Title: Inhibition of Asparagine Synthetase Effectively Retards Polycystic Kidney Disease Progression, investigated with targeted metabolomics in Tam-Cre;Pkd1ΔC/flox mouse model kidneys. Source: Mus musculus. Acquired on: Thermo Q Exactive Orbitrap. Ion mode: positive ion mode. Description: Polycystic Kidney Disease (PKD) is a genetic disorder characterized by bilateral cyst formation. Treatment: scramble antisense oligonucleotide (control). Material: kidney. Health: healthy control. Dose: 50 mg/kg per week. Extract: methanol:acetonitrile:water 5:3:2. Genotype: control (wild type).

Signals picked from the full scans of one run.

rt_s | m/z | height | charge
186 | 83.061 | 3.6e6 | -
187 | 80.050 | 1.8e7 | -
188 | 85.076 | 4.6e6 | -
188 | 113.071 | 4.1e6 | -
188 | 124.087 | 3.9e6 | -
188 | 81.045 | 4.0e6 | -
189 | 85.076 | 6.7e6 | -
189 | 83.061 | 5.7e6 | -
189 | 124.087 | 4.5e6 | -
189 | 80.050 | 1.5e7 | -
190 | 80.050 | 1.5e7 | -
190 | 85.076 | 5.3e6 | -
190 | 81.045 | 4.7e6 | -
190 | 83.061 | 3.9e6 | -
191 | 80.050 | 1.3e7 | -
191 | 124.087 | 3.2e6 | -
191 | 83.061 | 4.6e6 | -
192 | 83.061 | 4.6e6 | -
192 | 81.045 | 4.2e6 | -
192 | 81.045 | 3.0e6 | -
193 | 85.076 | 3.9e6 | -
193 | 85.076 | 4.5e6 | -
194 | 80.050 | 1.8e7 | -
194 | 83.061 | 2.7e6 | -
195 | 113.071 | 3.6e6 | -
195 | 99.055 | 2.7e6 | -
195 | 85.076 | 5.0e6 | -
197 | 83.061 | 4.8e6 | -
197 | 124.087 | 3.2e6 | -
197 | 85.076 | 6.6e6 | -
197 | 81.045 | 4.4e6 | -
198 | 85.076 | 6.5e6 | -
198 | 83.061 | 5.6e6 | -
198 | 124.087 | 4.8e6 | -
198 | 113.071 | 4.3e6 | -
198 | 99.055 | 3.3e6 | -
198 | 80.050 | 1.4e7 | -
198 | 81.045 | 5.1e6 | -
199 | 80.050 | 1.4e7 | -
200 | 80.050 | 1.5e7 | -
200 | 81.045 | 4.0e6 | -
201 | 80.050 | 1.4e7 | -
201 | 124.087 | 4.9e6 | -
201 | 113.071 | 4.6e6 | -
201 | 99.055 | 3.1e6 | -
201 | 85.076 | 5.9e6 | -
201 | 83.061 | 5.4e6 | -
201 | 81.045 | 4.9e6 | -
202 | 83.061 | 2.6e6 | -
202 | 80.050 | 1.5e7 | -
203 | 85.076 | 6.7e6 | -
203 | 83.061 | 5.7e6 | -
204 | 80.050 | 1.4e7 | -
204 | 85.076 | 6.0e6 | -
204 | 83.061 | 5.5e6 | -
204 | 81.045 | 5.2e6 | -
204 | 124.087 | 4.8e6 | -
204 | 99.055 | 3.2e6 | -
205 | 80.050 | 1.5e7 | -
205 | 81.045 | 4.5e6 | -
207 | 85.076 | 7.2e6 | -
207 | 81.045 | 4.8e6 | -
207 | 113.071 | 2.8e6 | -
208 | 85.076 | 6.5e6 | -
208 | 83.061 | 4.9e6 | -
208 | 80.050 | 1.9e7 | -
209 | 83.061 | 4.1e6 | -
210 | 80.050 | 1.6e7 | -
210 | 85.076 | 5.7e6 | -
211 | 80.050 | 1.5e7 | -
211 | 113.071 | 5.8e6 | -
211 | 99.055 | 4.3e6 | 1
212 | 83.061 | 6.1e6 | -
212 | 124.087 | 5.7e6 | -
212 | 81.045 | 5.4e6 | -
213 | 80.050 | 1.5e7 | -
214 | 85.076 | 7.1e6 | -
215 | 80.050 | 1.5e7 | -
215 | 85.076 | 8.4e6 | -
215 | 124.087 | 3.6e6 | -
216 | 83.061 | 6.1e6 | -
216 | 99.055 | 3.2e6 | -
217 | 83.061 | 4.6e6 | -
217 | 85.076 | 6.7e6 | -
218 | 80.050 | 1.4e7 | -
219 | 85.076 | 8.6e6 | -
219 | 81.045 | 5.4e6 | -
220 | 85.076 | 7.2e6 | -
220 | 124.087 | 6.6e6 | -
220 | 81.045 | 6.0e6 | -
220 | 99.055 | 3.9e6 | -
220 | 83.061 | 6.9e6 | 1
220 | 113.071 | 4.8e6 | -
221 | 80.050 | 1.5e7 | -
221 | 80.050 | 1.9e7 | -
222 | 113.071 | 4.8e6 | -
223 | 80.050 | 1.8e7 | -
223 | 85.076 | 4.7e6 | -
223 | 81.045 | 4.4e6 | -
223 | 124.087 | 3.8e6 | -
223 | 99.055 | 3.0e6 | -
224 | 85.076 | 7.3e6 | -
225 | 81.045 | 5.2e6 | -
225 | 80.050 | 1.7e7 | -
225 | 80.050 | 1.6e7 | -
226 | 80.050 | 1.4e7 | -
227 | 782.569 | 1.3e7 | 1
227 | 806.570 | 1.1e7 | 1
227 | 792.590 | 9.6e6 | 1
227 | 758.570 | 8.3e6 | 1
227 | 760.586 | 6.0e6 | 1
227 | 810.601 | 5.3e6 | 1
227 | 734.570 | 5.0e6 | 1
227 | 804.552 | 3.4e6 | 1
227 | 786.601 | 3.0e6 | 1
227 | 703.575 | 2.9e6 | 1
227 | 828.552 | 2.7e6 | 1
227 | 814.573 | 2.7e6 | 1
227 | 247.167 | 6.5e6 | 1
227 | 144.982 | 7.2e6 | 1
227 | 223.988 | 7.1e6 | 1
227 | 90.507 | 1.2e7 | -
227 | 140.996 | 3.6e6 | -
228 | 98.512 | 1.2e8 | -
228 | 80.050 | 2.9e7 | 1
228 | 139.988 | 1.4e7 | 1
228 | 113.017 | 7.9e6 | -
228 | 90.009 | 5.6e6 | -
228 | 163.991 | 5.5e6 | 1
228 | 88.509 | 5.2e6 | -
228 | 91.505 | 4.7e6 | -
228 | 111.519 | 4.0e6 | -
228 | 209.013 | 3.7e6 | 1
228 | 112.528 | 2.7e6 | -
228 | 110.020 | 2.5e8 | 1
228 | 111.020 | 1.4e8 | -
228 | 182.985 | 1.2e8 | 1
228 | 89.507 | 1.0e8 | -
228 | 154.990 | 5.3e7 | 1
228 | 141.959 | 4.5e7 | 1
228 | 113.964 | 2.8e7 | -
228 | 110.522 | 2.4e7 | -
228 | 131.534 | 2.0e7 | -
228 | 287.889 | 2.0e7 | 1
228 | 328.915 | 1.7e7 | 1
228 | 109.023 | 1.6e7 | -
228 | 186.981 | 1.6e7 | 1
228 | 90.507 | 1.6e7 | -
228 | 111.522 | 1.4e7 | -
228 | 159.969 | 1.1e7 | 1
228 | 100.510 | 9.6e6 | -
228 | 205.017 | 9.0e6 | 1
228 | 99.014 | 7.9e6 | -
228 | 418.748 | 7.8e6 | 2
228 | 97.515 | 7.4e6 | -
228 | 132.531 | 7.4e6 | -
228 | 118.528 | 7.2e6 | -
228 | 430.748 | 7.1e6 | 2
228 | 180.990 | 6.2e6 | 1
228 | 110.521 | 5.6e6 | -
228 | 109.522 | 5.4e6 | -
228 | 112.520 | 5.0e6 | -
228 | 138.995 | 3.8e6 | -
228 | 94.045 | 3.6e6 | -
228 | 305.899 | 3.6e6 | -
228 | 68.993 | 3.4e6 | -
228 | 77.999 | 3.1e6 | -
228 | 152.995 | 2.8e6 | -
228 | 181.988 | 2.8e6 | -
228 | 139.963 | 2.6e6 | -
228 | 98.512 | 1.2e8 | -
228 | 99.512 | 2.3e7 | -
228 | 130.533 | 9.0e6 | -
228 | 406.748 | 5.8e6 | 2
228 | 423.758 | 5.7e6 | 2
228 | 119.014 | 4.1e6 | -
228 | 130.522 | 4.0e6 | -
228 | 110.519 | 3.7e6 | -
228 | 432.764 | 3.5e6 | 2
228 | 415.261 | 2.7e6 | 2
229 | 89.507 | 9.4e7 | -
229 | 102.034 | 5.6e6 | -
229 | 195.993 | 4.1e6 | -
229 | 407.756 | 2.8e6 | -
229 | 99.012 | 2.7e6 | -
229 | 99.513 | 1.3e7 | -
229 | 116.524 | 3.5e6 | -
229 | 126.972 | 3.0e6 | -
229 | 167.999 | 4.9e6 | 1
229 | 399.764 | 4.3e6 | 2
230 | 110.020 | 2.2e8 | -
230 | 89.507 | 9.1e7 | -
230 | 299.633 | 5.9e6 | 2
230 | 544.340 | 3.5e6 | 1
230 | 112.528 | 3.2e6 | -
230 | 287.633 | 8.0e6 | 2
230 | 159.969 | 5.8e6 | -
230 | 520.340 | 5.7e6 | 1
230 | 77.999 | 3.0e6 | -
230 | 89.507 | 8.7e7 | -
